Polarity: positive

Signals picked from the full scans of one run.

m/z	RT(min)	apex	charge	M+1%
361.796	18.05	2.2e1	-	-
125.967	18.05	1.2e1	-	-
208.421	18.05	9.1e0	-	-
127.453	18.05	1.3e1	-	-
103.958	18.05	1.2e1	-	-
435.720	18.05	9.6e0	-	-
303.890	18.07	5.1e1	-	-
244.868	18.08	3.1e1	-	-
149.950	18.08	2.5e1	-	-
183.992	18.08	2.1e1	-	-
185.921	18.08	1.6e1	-	-
235.872	18.08	1.1e1	-	-
111.519	18.09	1.3e1	-	-
235.876	18.09	1.1e1	-	-
127.459	18.11	1.3e1	-	-
127.960	18.11	1.2e1	-	-
149.955	18.12	2.2e1	-	-
262.860	18.12	1.9e1	-	-
129.958	18.12	1.3e1	-	-
141.003	18.12	1.2e1	-	-
294.855	18.12	8.1e0	-	-
247.863	18.13	1.9e1	-	-
435.727	18.13	1.2e1	-	-
124.960	18.13	8.1e0	-	-
642.659	18.13	8.1e0	-	-
303.884	18.14	3.5e1	-	-
112.017	18.14	2.0e1	-	-
131.972	18.14	2.0e1	-	-
318.794	18.15	4.0e1	-	-
140.957	18.15	2.4e1	-	-
248.870	18.15	2.0e1	-	-
110.523	18.15	1.5e1	-	-
365.799	18.15	1.2e1	-	-
254.854	18.15	1.1e1	-	-
108.960	18.15	9.1e0	-	-
263.864	18.16	4.3e1	-	-
153.002	18.16	9.1e0	-	-
115.966	18.16	4.4e1	-	-
131.931	18.17	1.0e1	-	-
259.893	18.20	4.6e1	-	-
241.882	18.20	2.8e1	-	-
305.894	18.20	2.5e1	-	-
201.007	18.20	1.6e1	-	-
299.901	18.21	1.2e1	-	-
176.976	18.21	9.1e0	-	-
304.886	18.22	3.2e1	-	-
318.799	18.22	2.5e1	-	-
140.955	18.22	1.7e1	-	-
334.857	18.22	8.1e0	-	-
100.508	18.23	1.9e1	-	-
193.922	18.23	1.5e1	-	-
293.838	18.23	8.5e0	-	-
263.867	18.24	4.3e1	-	-
304.896	18.24	2.4e1	-	-
291.871	18.24	1.7e1	-	-
108.962	18.26	1.4e1	-	-
420.772	18.26	1.2e1	-	-
288.887	18.26	9.6e0	-	-
100.929	18.26	9.5e0	-	-
147.962	18.26	8.2e0	-	-
110.517	18.26	7.9e0	-	-
145.932	18.27	4.1e1	-	-
364.790	18.27	1.1e1	-	-
154.990	18.27	5.7e1	-	-
143.958	18.27	4.8e1	-	-
157.996	18.27	9.1e0	-	-
247.868	18.28	1.7e1	-	-
303.882	18.30	1.7e1	-	-
135.944	18.31	1.8e1	-	-
131.935	18.31	1.1e1	-	-
131.971	18.32	1.6e1	-	-
217.864	18.32	1.4e1	-	-
509.715	18.32	1.1e1	-	-
143.961	18.35	4.7e1	-	-
145.933	18.36	4.3e1	-	-
112.958	18.36	2.3e1	-	-
186.953	18.37	4.1e1	-	-
235.876	18.37	1.7e1	-	-
102.089	18.37	1.3e1	-	-
126.976	18.37	9.1e0	-	-
117.938	18.38	4.2e1	-	-
149.954	18.38	1.1e1	-	-
154.995	18.39	3.5e1	-	-
195.911	18.40	9.1e0	-	-
235.868	18.41	1.5e1	-	-
163.936	18.44	1.1e1	-	-
108.963	18.44	9.1e0	-	-
143.958	18.45	4.1e1	-	-
276.887	18.45	1.7e1	-	-
100.934	18.46	2.5e1	-	-
363.786	18.46	1.5e1	-	-
159.965	18.48	4.0e1	-	-
184.982	18.49	9.5e0	-	-
110.017	18.49	9.1e0	-	-
130.969	18.53	5.3e1	-	-
408.789	18.55	2.3e1	-	-
107.952	18.55	2.1e1	-	-
163.940	18.55	1.3e1	-	-
156.965	18.55	1.1e1	-	-
146.937	18.56	2.8e1	-	-
100.934	18.56	1.9e1	-	-
287.893	18.56	1.3e1	-	-
512.816	18.60	1.1e1	-	-
126.966	18.60	7.1e0	-	-
108.959	18.60	8.1e0	-	-
263.865	18.62	2.3e1	-	-
100.932	18.64	3.0e1	-	-
154.962	18.65	8.1e0	-	-
241.885	18.65	1.3e1	-	-
142.959	18.68	3.2e1	-	-
100.937	18.68	2.0e1	-	-
155.003	18.68	1.3e1	-	-
117.935	18.69	5.1e1	-	-
246.864	18.69	4.2e1	-	-
135.945	18.69	3.4e1	-	-
304.881	18.69	7.1e0	-	-
142.963	18.70	3.4e1	-	-
107.952	18.70	2.5e1	-	-
111.971	18.70	1.7e1	-	-
114.967	18.71	2.0e1	-	-
145.933	18.71	5.3e1	-	-
408.784	18.72	2.1e1	-	-
258.888	18.76	2.9e1	-	-
146.939	18.77	2.6e1	-	-
303.885	18.77	1.1e1	-	-
100.931	18.80	2.4e1	-	-
139.961	18.81	2.9e1	-	-
145.930	18.82	4.6e1	-	-
155.003	18.83	1.1e1	-	-
115.973	18.85	8.1e0	-	-
363.786	18.86	9.2e0	-	-
258.891	18.87	2.6e1	-	-
116.949	18.87	1.0e1	-	-
143.956	18.91	3.3e1	1	15
102.089	18.91	1.2e1	-	-
163.940	18.93	1.8e1	-	-
101.965	18.93	8.3e0	-	-
145.935	18.93	5.4e1	-	-
100.933	18.94	2.6e1	-	-
112.956	18.94	1.0e1	-	-
135.946	18.95	4.6e1	-	-
246.863	18.95	1.8e1	-	-
107.951	18.97	2.8e1	-	-
130.969	19.00	3.1e1	-	-
139.966	19.01	2.0e1	-	-
114.965	19.02	1.3e1	-	-
155.003	19.03	9.1e0	-	-
263.863	19.04	1.8e1	-	-
146.939	19.06	2.9e1	-	-
111.966	19.06	8.1e0	-	-
140.954	19.06	7.3e0	-	-
142.960	19.08	2.1e1	-	-
139.960	19.08	1.7e1	-	-
158.958	19.11	5.5e1	-	-
145.929	19.11	5.1e1	-	-
135.943	19.12	3.6e1	-	-
163.939	19.13	2.4e1	-	-
145.934	19.14	4.8e1	-	-
182.961	19.16	1.0e1	-	-
143.958	19.17	3.0e1	-	-
107.953	19.18	2.2e1	-	-
149.960	19.19	7.6e0	-	-
259.874	19.20	8.9e0	-	-
186.957	19.20	2.3e1	-	-
145.930	19.21	5.2e1	-	-
146.936	19.24	2.2e1	-	-
155.004	19.26	1.0e1	-	-
114.967	19.26	1.3e1	-	-
143.959	19.27	3.0e1	-	-
159.964	19.27	1.1e1	-	-
163.938	19.29	2.2e1	-	-
139.961	19.30	1.9e1	-	-
163.944	19.31	1.8e1	-	-
184.982	19.36	9.3e0	-	-
158.963	19.37	5.2e1	-	-
146.937	19.37	2.4e1	-	-
159.959	19.38	1.2e1	-	-
116.947	19.38	7.1e0	-	-
102.095	19.42	1.7e1	-	-
